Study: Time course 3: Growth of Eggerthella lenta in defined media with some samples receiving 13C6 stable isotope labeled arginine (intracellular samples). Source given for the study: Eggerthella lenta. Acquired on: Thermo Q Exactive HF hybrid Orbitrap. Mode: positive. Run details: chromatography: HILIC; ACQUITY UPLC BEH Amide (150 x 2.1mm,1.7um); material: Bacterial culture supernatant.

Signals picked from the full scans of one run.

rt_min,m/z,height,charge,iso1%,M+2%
4.23,214.151,1.3e5,-,-,-
4.23,218.903,9.8e4,-,-,-
4.23,213.974,5.0e4,-,-,-
4.24,100.932,2.5e5,-,-,-
4.24,99.969,5.8e4,-,-,-
4.24,60.058,5.0e4,-,-,-
4.24,179.064,4.1e4,-,-,-
4.25,159.121,1.7e5,-,-,-
4.25,140.967,5.0e4,-,-,-
4.26,195.123,1.1e5,-,-,-
4.27,77.039,6.4e5,-,-,-
4.27,192.102,2.3e5,-,-,-
4.27,183.985,1.5e5,-,-,-
4.27,144.989,8.0e4,-,-,-
4.27,385.124,5.0e4,-,-,-
4.27,210.185,4.9e4,-,-,-
4.27,196.149,4.8e4,-,-,-
4.27,277.860,4.5e4,-,-,-
4.28,217.098,6.0e4,-,-,-
4.28,141.929,5.1e4,-,-,-
4.29,333.201,5.6e4,-,-,-
4.30,130.086,3.8e5,-,-,-
4.30,69.045,9.7e4,-,-,-
4.30,141.927,8.1e4,-,-,-
4.30,182.939,8.1e4,-,-,-
4.30,313.929,4.8e4,-,-,-
4.30,91.050,4.2e4,-,-,-
4.30,135.102,4.2e4,-,-,-
4.31,214.131,5.3e4,-,-,-
4.31,151.097,4.6e4,-,-,-
4.32,196.119,7.7e4,-,-,-
4.32,145.105,5.0e4,-,-,-
4.32,256.176,4.4e4,-,-,-
4.34,198.177,2.9e5,-,-,-
4.34,332.209,2.0e5,-,-,-
4.34,192.048,7.7e4,-,-,-
4.34,239.149,7.4e4,-,-,-
4.34,144.963,5.2e4,-,-,-
4.34,313.143,4.9e4,-,-,-
4.34,337.121,4.7e4,-,-,-
4.34,161.973,4.4e4,-,-,-
4.34,234.115,4.3e4,-,-,-
4.35,182.975,1.5e5,-,-,-
4.35,115.964,9.1e4,-,-,-
4.35,237.233,8.9e4,-,-,-
4.35,169.977,7.8e4,-,-,-
4.35,228.232,5.7e4,-,-,-
4.35,404.816,5.4e4,-,-,-
4.35,233.122,5.1e4,-,-,-
4.35,245.114,5.0e4,-,-,-
4.35,194.118,5.0e4,-,-,-
4.35,213.975,4.6e4,-,-,-
4.35,88.968,4.3e4,-,-,-
4.36,72.081,5.4e5,1,8,-
4.37,214.145,2.6e5,-,-,-
4.37,183.985,1.6e5,-,-,-
4.37,197.168,1.3e5,-,-,-
4.37,141.989,7.3e4,-,-,-
4.37,432.823,5.2e4,-,-,-
4.37,344.228,4.5e4,-,-,-
4.37,245.075,4.2e4,-,-,-
4.39,72.081,6.6e5,1,7,-
4.39,96.961,1.5e5,-,-,-
4.39,215.105,1.2e5,-,-,-
4.39,115.964,9.5e4,-,-,-
4.39,230.248,7.5e4,-,-,-
4.39,140.967,7.3e4,-,-,-
4.39,208.170,6.7e4,-,-,-
4.39,434.822,5.0e4,-,-,-
4.39,141.102,4.7e4,-,-,-
4.39,182.165,4.3e4,-,-,-
4.39,144.102,4.5e5,-,-,-
4.39,142.991,2.3e5,-,-,-
4.39,214.116,1.4e5,-,-,-
4.40,141.952,2.1e5,-,-,-
4.40,332.911,1.2e5,-,-,-
4.40,276.897,7.2e4,-,-,-
4.40,214.057,5.8e4,-,-,-
4.40,218.091,4.5e4,-,-,-
4.41,197.167,9.1e4,-,-,-
4.43,141.969,9.5e4,-,-,-
4.43,121.040,7.5e4,-,-,-
4.43,99.969,4.8e4,-,-,-
4.43,206.067,4.1e4,-,-,-
4.44,345.895,1.4e5,-,-,-
4.44,115.979,7.0e4,-,-,-
4.44,196.153,6.8e4,-,-,-
4.44,202.143,6.1e4,-,-,-
4.44,462.147,4.2e4,-,-,-
4.45,88.112,3.5e5,-,-,-
4.45,244.867,8.1e4,-,-,-
4.45,218.154,7.4e4,-,-,-
4.45,431.824,6.8e4,-,-,-
4.45,407.824,6.0e4,-,-,-
4.45,241.228,5.9e4,-,-,-
4.45,198.160,5.1e4,-,-,-
4.45,99.948,5.1e4,-,-,-
4.45,133.927,4.8e4,-,-,-
4.46,141.953,2.8e5,-,-,-
4.46,196.159,2.4e5,-,-,-
4.46,214.029,2.0e5,-,-,-
4.46,96.961,1.5e5,-,-,-
4.46,214.060,1.3e5,-,-,-
4.46,141.990,9.1e4,-,-,-
4.46,118.943,7.3e4,-,-,-
4.46,99.092,5.9e4,-,-,-
4.47,72.081,6.4e5,-,-,-
4.47,182.976,2.1e5,-,-,-
4.47,197.168,8.6e4,-,-,-
4.47,94.065,5.7e4,-,-,-
4.47,177.980,5.1e4,-,-,-
4.47,112.967,4.2e4,-,-,-
4.48,141.928,8.3e4,-,-,-
4.48,214.050,5.8e4,-,-,-
4.48,179.064,4.2e4,-,-,-
4.49,182.998,9.2e4,-,-,-
4.49,182.940,6.8e4,-,-,-
4.49,182.969,6.3e4,-,-,-
4.50,214.064,1.3e5,-,-,-
4.50,96.081,5.0e4,-,-,-
4.50,187.017,4.7e4,-,-,-
4.50,99.013,4.6e4,-,-,-
4.51,196.221,7.5e4,-,-,-
4.51,183.031,6.9e4,-,-,-
4.51,213.975,4.4e4,-,-,-
4.52,240.991,9.8e4,-,-,-
4.52,60.058,7.8e4,-,-,-
4.52,114.935,4.8e4,-,-,-
4.53,213.208,1.0e5,-,-,-
4.53,214.977,9.6e4,-,-,-
4.53,132.099,4.2e4,-,-,-
4.55,96.961,1.4e5,-,-,-
4.55,214.057,8.9e4,-,-,-
4.55,197.167,8.7e4,-,-,-
4.55,304.902,6.3e4,-,-,-
4.56,60.045,5.6e5,-,-,-
4.56,246.862,5.3e5,-,-,-
4.56,125.071,3.4e5,-,-,-
4.56,286.892,2.7e5,-,-,-
4.56,354.932,1.1e5,-,-,-
4.56,195.186,7.8e4,-,-,-
4.56,115.964,7.7e4,-,-,-
4.56,70.942,6.8e4,-,-,-
4.56,234.115,5.3e4,-,-,-
4.56,214.212,4.9e4,-,-,-
4.56,168.920,4.3e4,-,-,-
4.57,288.892,3.2e5,-,-,-
4.57,98.961,2.3e5,-,-,-
4.57,99.014,7.4e4,-,-,-
4.57,140.967,6.6e4,-,-,-
4.57,394.353,4.9e4,-,-,-
4.57,90.091,4.1e4,-,-,-
4.58,73.076,3.5e5,-,-,-
4.58,100.932,3.3e5,-,-,-
4.58,197.169,8.8e4,-,-,-
4.58,306.902,8.7e4,-,-,-
4.58,248.863,6.3e4,-,-,-
4.59,77.039,6.3e5,-,-,-
4.59,318.792,1.7e5,-,-,-
4.59,215.105,1.1e5,-,-,-
4.59,111.985,7.8e4,-,-,-
4.59,355.877,5.8e4,-,-,-
4.59,181.170,5.7e4,-,-,-
4.59,194.118,5.4e4,-,-,-
4.59,217.098,5.2e4,-,-,-
4.59,309.895,4.7e4,-,-,-
4.59,139.967,4.2e4,-,-,-
4.60,214.109,3.5e5,-,-,-
4.60,141.965,2.6e5,-,-,-
4.60,359.819,2.4e5,-,-,-
4.60,214.067,2.3e5,-,-,-
4.60,291.885,1.6e5,-,-,-
4.60,139.999,1.5e5,-,-,-
4.60,214.151,1.4e5,-,-,-
4.60,538.723,1.3e5,-,-,-
4.60,141.969,8.8e4,-,-,-
4.60,126.968,8.0e4,-,-,-
4.60,258.886,5.7e4,-,-,-
4.60,214.136,5.6e4,-,-,-
4.60,505.750,4.8e4,-,-,-
4.60,135.102,4.5e4,-,-,-
4.61,96.961,1.6e5,-,-,-
4.61,155.974,6.9e4,-,-,-
4.61,357.824,5.8e4,-,-,-
4.61,486.846,5.4e4,-,-,-
4.61,164.107,5.0e4,-,-,-
4.61,371.316,4.7e4,-,-,-
4.61,438.379,4.4e4,-,-,-
4.61,302.305,4.1e4,-,-,-
4.62,72.081,6.3e5,-,-,-
4.62,130.159,4.4e5,1,11,-
4.62,192.160,3.0e5,1,13,-
4.62,182.995,2.2e5,-,-,-
4.62,184.990,1.1e5,-,-,-
4.62,188.129,1.0e5,-,-,-
4.62,103.131,5.6e4,-,-,-
4.62,201.976,5.5e4,-,-,-
4.62,182.165,5.0e4,-,-,-
4.62,225.205,4.8e4,-,-,-
4.62,197.980,4.5e4,-,-,-
4.62,196.187,7.4e4,-,-,-
4.62,214.060,5.9e4,-,-,-
4.62,84.045,4.5e4,-,-,-
4.63,154.990,3.0e5,-,-,-
4.63,317.190,2.7e5,-,-,-
4.63,209.092,2.1e5,-,-,-
4.63,303.904,1.4e5,-,-,-
4.63,89.507,1.3e5,-,-,-
4.63,226.012,6.5e4,-,-,-
4.63,228.232,5.3e4,-,-,-
4.63,167.090,5.2e4,-,-,-
4.63,137.999,4.4e4,-,-,-
4.64,140.967,6.1e4,-,-,-
4.66,214.147,3.1e5,-,-,-
4.66,314.014,5.3e4,-,-,-
4.66,154.123,4.3e4,-,-,-
4.66,195.400,4.3e4,-,-,-
4.67,214.034,3.0e5,-,-,-
4.67,274.274,2.3e5,1,19,-
4.67,141.964,2.1e5,-,-,-
4.67,182.993,1.9e5,-,-,-
4.67,215.105,1.1e5,-,-,-
4.67,214.047,6.0e4,-,-,-
4.67,143.154,4.5e4,-,-,-
4.68,72.081,6.7e5,1,6,-
4.68,111.055,2.9e5,-,-,-
4.68,364.798,1.2e5,-,-,-
4.68,313.929,5.3e4,-,-,-
4.68,331.259,5.3e4,-,-,-
4.68,117.074,4.3e4,-,-,-
4.69,198.177,3.1e5,-,-,-
4.69,182.191,2.0e5,-,-,-
4.69,327.919,1.2e5,-,-,-
4.69,197.168,9.2e4,-,-,-
4.69,366.798,6.4e4,-,-,-
4.69,144.957,6.4e4,-,-,-
4.69,140.967,6.2e4,-,-,-
4.69,318.193,5.2e4,-,-,-
4.69,336.803,4.8e4,-,-,-
4.71,60.057,7.8e4,-,-,-
4.72,182.976,2.3e5,-,-,-
4.72,197.001,8.0e4,-,-,-
4.72,198.195,7.1e4,-,-,-
4.72,141.991,6.8e4,-,-,-
4.72,159.027,6.7e4,-,-,-
4.72,188.165,6.4e4,-,-,-
4.72,300.202,6.2e4,-,-,-
4.72,151.097,5.6e4,-,-,-
4.72,313.143,5.2e4,-,-,-
4.72,176.960,4.2e4,-,-,-
4.73,99.014,7.7e4,-,-,-
4.74,89.507,1.6e5,-,-,-
4.74,182.942,7.1e4,-,-,-
4.74,140.967,6.9e4,-,-,-
4.74,322.286,6.2e4,-,-,-
4.74,112.967,4.4e4,-,-,-
4.76,77.039,6.7e5,-,-,-
4.76,196.156,1.1e5,-,-,-
4.76,215.104,9.7e4,-,-,-
4.76,129.066,4.4e4,-,-,-
4.77,114.066,2.2e5,-,-,-
4.77,213.208,8.8e4,-,-,-
4.77,246.243,8.5e4,-,-,-
4.77,214.977,8.0e4,-,-,-
4.77,214.126,6.7e4,-,-,-
4.77,140.967,5.4e4,-,-,-
4.77,88.968,5.2e4,-,-,-
4.77,277.860,4.1e4,-,-,-
4.78,161.092,8.5e4,-,-,-
4.79,182.978,1.7e5,-,-,-
4.79,184.990,9.8e4,-,-,-
4.79,60.058,8.0e4,-,-,-
4.80,72.081,6.5e5,-,-,-
4.80,110.020,4.8e5,-,-,-
4.80,138.092,3.4e5,-,-,-
4.80,141.952,2.8e5,-,-,-
4.80,96.972,2.2e5,-,-,-
4.80,144.113,1.4e5,-,-,-
4.80,157.170,1.1e5,-,-,-
4.80,231.060,7.0e4,-,-,-
4.80,168.920,4.8e4,-,-,-
4.81,167.093,1.9e5,-,-,-
4.81,107.049,1.0e5,-,-,-
4.81,99.014,8.2e4,-,-,-
4.82,77.039,5.7e5,-,-,-
4.82,60.081,3.5e5,-,-,-
4.82,214.032,2.9e5,-,-,-
4.82,214.150,2.0e5,-,-,-
4.82,206.048,1.4e5,-,-,-
4.82,116.143,1.4e5,-,-,-
4.82,141.928,8.2e4,-,-,-
4.82,137.046,7.7e4,-,-,-
4.82,182.939,7.0e4,-,-,-
4.82,196.119,6.9e4,-,-,-
4.82,198.174,6.4e4,-,-,-
4.82,233.122,5.9e4,-,-,-
4.82,272.903,5.8e4,-,-,-
4.82,309.896,4.5e4,-,-,-
4.82,151.097,4.2e4,-,-,-
4.83,60.045,6.5e5,-,-,-
4.83,218.212,2.0e5,-,-,-
4.83,183.985,1.5e5,-,-,-
4.83,198.196,8.9e4,-,-,-
4.83,405.824,7.1e4,-,-,-
4.83,96.044,6.4e4,-,-,-
4.83,84.045,5.9e4,-,-,-
4.83,160.108,5.8e4,-,-,-
4.83,144.138,4.5e4,-,-,-
4.83,196.223,4.2e4,-,-,-
4.84,215.105,1.1e5,-,-,-
4.84,60.058,8.9e4,-,-,-
4.85,99.014,1.1e5,-,-,-
4.86,198.181,2.1e5,-,-,-
4.86,268.104,1.7e5,-,-,-
4.86,133.076,7.1e4,-,-,-
4.87,72.081,6.0e5,-,-,-
4.87,220.170,6.8e4,-,-,-
4.87,233.122,6.0e4,-,-,-
4.87,74.109,6.0e4,-,-,-
4.87,243.059,2.2e5,-,-,-
4.87,214.119,1.3e5,-,-,-
4.87,214.057,8.0e4,-,-,-
4.87,141.990,7.9e4,-,-,-
4.87,140.127,5.8e4,-,-,-
4.87,214.044,5.7e4,-,-,-
4.87,435.820,4.9e4,-,-,-
4.87,214.206,4.6e4,-,-,-
4.87,336.803,4.4e4,-,-,-
4.87,143.154,4.3e4,-,-,-
4.88,95.060,1.0e5,-,-,-
4.89,248.103,5.5e4,-,-,-
4.89,100.510,4.5e4,-,-,-
4.89,288.979,4.2e4,-,-,-
4.90,84.081,5.2e5,-,-,-
4.90,144.081,4.1e5,1,13,-
4.90,60.058,9.6e4,-,-,-
4.90,196.187,5.9e4,-,-,-
4.90,140.967,5.4e4,-,-,-
4.90,187.985,4.1e4,-,-,-
4.91,161.108,1.1e5,-,-,-
4.91,432.823,4.4e4,-,-,-
4.92,125.107,5.7e5,-,-,-
4.92,99.092,3.7e5,-,-,-
4.92,147.031,2.7e5,-,-,-
4.92,247.953,1.5e5,-,-,-
4.92,258.984,1.4e5,-,-,-
4.92,99.014,1.2e5,-,-,-
4.92,196.183,9.2e4,-,-,-
4.92,196.153,8.8e4,-,-,-
4.92,182.970,8.1e4,-,-,-
4.92,110.522,8.1e4,-,-,-
4.92,464.723,7.9e4,-,-,-
4.92,94.065,5.4e4,-,-,-
4.92,460.270,4.3e4,-,-,-
4.92,165.114,4.2e4,-,-,-
4.93,214.071,3.6e5,-,-,-
4.93,214.112,2.8e5,-,-,-
4.93,96.961,1.5e5,-,-,-
4.93,214.129,8.2e4,-,-,-
4.93,85.065,6.3e4,-,-,-
4.93,138.992,5.5e4,-,-,-
4.94,214.035,2.0e5,-,-,-
4.94,182.997,9.2e4,-,-,-
4.94,147.027,4.3e4,-,-,-
4.96,245.952,4.6e5,-,-,-
4.96,240.973,2.9e5,-,-,-
4.96,386.904,2.5e5,-,-,-
4.96,196.180,2.3e5,-,-,-
4.96,313.195,1.7e5,-,-,-
4.96,303.174,1.5e5,-,-,-
4.96,100.394,1.1e5,-,-,-
4.96,99.831,1.0e5,-,-,-
4.96,97.972,9.9e4,-,-,-
4.96,155.118,9.5e4,-,-,-
4.96,295.275,9.0e4,-,-,-
4.96,649.602,8.1e4,-,-,-
4.96,249.948,7.4e4,-,-,-
4.96,649.402,7.0e4,-,-,-
4.96,286.978,6.2e4,-,-,-
4.96,658.408,6.0e4,-,-,-
4.96,97.932,5.8e4,-,-,-
4.96,640.596,5.3e4,-,-,-
4.96,110.060,4.5e4,-,-,-
4.96,505.750,4.4e4,-,-,-
4.96,384.908,4.2e4,-,-,-
4.97,282.000,1.8e5,-,-,-
4.97,182.976,1.7e5,-,-,-
4.97,141.967,1.6e5,-,-,-
4.99,163.991,1.0e5,-,-,-
4.99,684.824,6.6e4,-,-,-
4.99,96.081,4.9e4,-,-,-
4.99,164.107,4.3e4,-,-,-
5.00,99.014,1.5e5,-,-,-
5.00,198.195,8.1e4,-,-,-
5.00,136.076,7.7e4,-,-,-
5.00,196.188,6.0e4,-,-,-
5.00,143.090,5.2e4,-,-,-
5.00,99.969,4.1e4,-,-,-
5.01,72.081,6.7e5,-,-,-
5.01,143.959,5.2e5,-,-,-
